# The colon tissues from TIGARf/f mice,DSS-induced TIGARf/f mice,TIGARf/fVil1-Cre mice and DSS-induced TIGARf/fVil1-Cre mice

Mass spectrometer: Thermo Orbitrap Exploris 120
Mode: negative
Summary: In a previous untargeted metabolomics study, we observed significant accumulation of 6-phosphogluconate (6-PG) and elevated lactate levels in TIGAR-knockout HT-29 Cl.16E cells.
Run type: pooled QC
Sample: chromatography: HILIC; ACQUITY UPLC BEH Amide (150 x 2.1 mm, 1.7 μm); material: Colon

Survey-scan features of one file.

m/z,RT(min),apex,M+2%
340.9270,5.60,2.7e5,-
328.9004,5.60,2.7e5,-
634.8584,5.60,2.6e5,-
1042.7792,5.60,2.4e5,-
146.0347,5.60,2.3e5,-
335.9296,5.60,2.2e5,-
117.0206,5.60,2.2e5,-
604.8653,5.60,2.0e5,-
828.8133,5.60,2.0e5,-
732.8353,5.60,1.8e5,-
93.6485,5.60,1.8e5,-
112.0153,5.60,1.7e5,-
536.8814,5.60,1.7e5,-
143.9704,5.60,1.7e5,-
508.8860,5.60,1.7e5,-
433.9061,5.60,1.6e5,-
118.0159,5.60,1.5e5,-
649.8491,5.60,1.5e5,-
82.9840,5.60,1.5e5,-
121.0157,5.60,1.5e5,-
1022.8085,5.60,1.5e5,-
119.0237,5.60,1.4e5,-
258.9638,5.60,1.4e5,-
133.0268,5.60,1.4e5,-
818.7841,5.60,1.3e5,-
161.0217,5.60,1.3e5,-
606.8622,5.60,1.3e5,-
526.8524,5.60,1.2e5,-
923.7909,5.60,1.2e5,-
88.2369,5.60,1.1e5,-
550.8684,5.60,1.1e5,-
112.9993,5.60,1.0e5,-
690.8080,5.60,1.0e5,-
455.8950,5.60,1.0e5,-
92.0128,5.60,1.0e5,-
826.8562,5.61,7.7e5,57
534.9228,5.61,7.0e5,-
510.9339,5.61,3.9e5,-
408.9108,5.61,3.6e5,-
506.8883,5.61,3.6e5,-
310.9344,5.61,3.3e5,-
588.8339,5.61,3.2e5,-
982.7400,5.61,2.4e5,-
551.8731,5.61,2.0e5,-
622.8316,5.61,1.9e5,-
524.8544,5.61,1.8e5,-
608.9112,5.61,1.7e5,-
428.8747,5.61,1.7e5,-
706.8874,5.61,1.5e5,-
159.0424,5.61,1.5e5,-
720.8084,5.61,1.5e5,-
187.0015,5.61,1.4e5,-
79.0176,5.61,1.4e5,-
553.8722,5.61,1.3e5,-
616.8864,5.61,1.2e5,-
732.8759,5.61,1.2e5,-
97.9776,5.61,1.2e5,-
257.9424,5.61,1.2e5,-
820.7822,5.61,1.2e5,-
830.8544,5.61,1.1e5,-
420.9319,5.61,1.0e5,-
134.9437,5.61,1.0e5,-
203.0868,5.62,8.7e5,-
182.0752,5.62,1.8e5,-
203.0741,5.62,1.5e5,-
159.9654,5.63,6.4e5,-
494.9584,5.63,1.4e5,-
768.8138,5.63,1.3e5,-
964.7677,5.63,1.1e5,-
418.9736,5.63,8.3e5,14
516.9510,5.63,5.5e5,20
614.9279,5.63,4.4e5,-
712.9055,5.63,2.9e5,-
670.8367,5.63,1.8e5,-
616.9262,5.63,1.6e5,-
810.8815,5.63,1.5e5,-
866.7911,5.63,1.4e5,-
322.9552,5.63,1.2e5,-
490.9140,5.63,1.1e5,-
437.9227,5.63,9.9e4,-
467.3489,5.64,2.1e5,-
500.9768,5.64,1.6e5,-
439.3175,5.64,1.6e5,-
598.9542,5.64,1.4e5,-
113.0244,5.65,4.9e5,-
119.0349,5.65,4.1e5,-
495.3802,5.65,3.3e5,-
249.1497,5.65,1.8e5,-
202.0724,5.65,1.5e5,-
242.1034,5.65,1.1e5,-
426.1614,5.65,1.1e5,-
980.7109,5.65,1.0e5,-
435.3588,5.65,1.0e5,-
366.1402,5.65,1.0e5,-
263.0971,5.65,1.0e5,-
218.9584,5.65,9.9e4,-
85.0295,5.66,4.6e5,-
287.9943,5.66,2.2e5,-
328.0454,5.66,2.2e5,-
163.0612,5.66,1.6e5,-
294.9871,5.66,1.6e5,-
191.9839,5.66,1.6e5,-
154.0510,5.66,1.5e5,-
119.0171,5.67,1.0e6,-
260.0776,5.67,9.4e5,-
140.0354,5.67,5.3e5,-
129.0194,5.67,3.6e5,-
244.0827,5.67,3.4e5,-
88.0040,5.67,2.6e5,-
170.0459,5.67,2.5e5,-
126.0197,5.67,2.5e5,-
99.0088,5.67,2.4e5,-
127.0013,5.67,2.3e5,-
184.0616,5.67,2.2e5,-
73.0295,5.67,2.1e5,-
203.0939,5.67,1.5e5,-
82.0298,5.67,1.4e5,-
262.0933,5.67,1.3e5,-
281.0699,5.67,1.2e5,-
222.0302,5.67,1.2e5,-
223.0724,5.67,1.0e5,-
86.0248,5.67,1.0e5,-
119.0350,5.69,1.0e6,-
75.0088,5.69,4.9e5,-
161.0456,5.69,4.7e5,-
198.0748,5.69,4.3e5,-
143.0350,5.69,3.2e5,-
296.1351,5.69,2.8e5,-
263.0593,5.69,2.6e5,-
111.0200,5.69,2.3e5,-
131.0351,5.69,1.9e5,-
201.0492,5.69,1.8e5,-
149.0456,5.69,1.6e5,-
470.3233,5.69,1.4e5,-
83.0139,5.69,1.2e5,-
253.1445,5.69,1.2e5,-
125.0245,5.69,1.2e5,-
95.0139,5.69,1.1e5,-
498.3549,5.69,2.5e5,-
204.0779,5.69,1.9e5,-
269.0879,5.69,1.6e5,-
123.9021,5.69,1.0e5,-
85.0043,5.70,1.1e6,-
152.9959,5.70,1.7e5,-
196.9943,5.70,1.2e5,-
84.0091,5.70,9.9e4,-
223.0201,5.71,8.1e5,-
305.0231,5.71,7.9e5,-
143.9915,5.71,5.0e5,-
402.9996,5.71,3.1e5,-
162.9399,5.71,1.8e5,-
151.0183,5.71,1.6e5,-
154.9474,5.71,1.3e5,-
582.9805,5.71,1.1e5,-
139.0262,5.72,8.0e5,-
166.0292,5.72,4.1e5,-
341.0832,5.72,4.0e5,-
387.0256,5.72,2.9e5,-
83.0251,5.72,2.3e5,-
179.9972,5.72,1.7e5,-
172.9580,5.72,1.6e5,-
116.9725,5.72,1.6e5,-
325.0888,5.72,1.4e5,-
485.0030,5.72,1.1e5,-
215.0328,5.73,8.3e5,30
242.0518,5.73,2.4e5,-
314.0650,5.73,1.3e5,-
144.0302,5.74,6.0e5,-
367.1048,5.74,3.8e5,-
221.9844,5.74,1.5e5,-
112.9857,5.75,9.5e5,-
126.0196,5.75,7.5e5,-
558.9892,5.75,4.9e5,-
364.0912,5.75,3.7e5,-
82.0298,5.75,3.6e5,-
387.1075,5.75,2.4e5,-
304.0708,5.75,2.4e5,-
574.9630,5.75,1.8e5,-
261.9786,5.75,1.3e5,-
251.0180,5.76,1.0e6,-
501.0466,5.76,9.5e5,-
537.0069,5.76,7.0e5,-
396.0184,5.76,5.6e5,-
135.0423,5.76,3.3e5,-
165.0193,5.76,2.3e5,-
121.0296,5.76,2.3e5,-
106.9809,5.76,2.3e5,-
278.9814,5.76,2.0e5,-
539.0040,5.76,1.8e5,-
684.0038,5.76,1.6e5,-
117.0208,5.76,1.5e5,-
133.0267,5.76,1.4e5,-
145.0143,5.76,1.3e5,-
119.0236,5.76,1.3e5,-
157.0394,5.76,1.0e5,-
125.0043,5.77,7.0e5,-
771.0626,5.77,6.6e5,-
203.0870,5.77,6.6e5,-
646.0476,5.77,5.3e5,-
896.0768,5.77,4.7e5,-
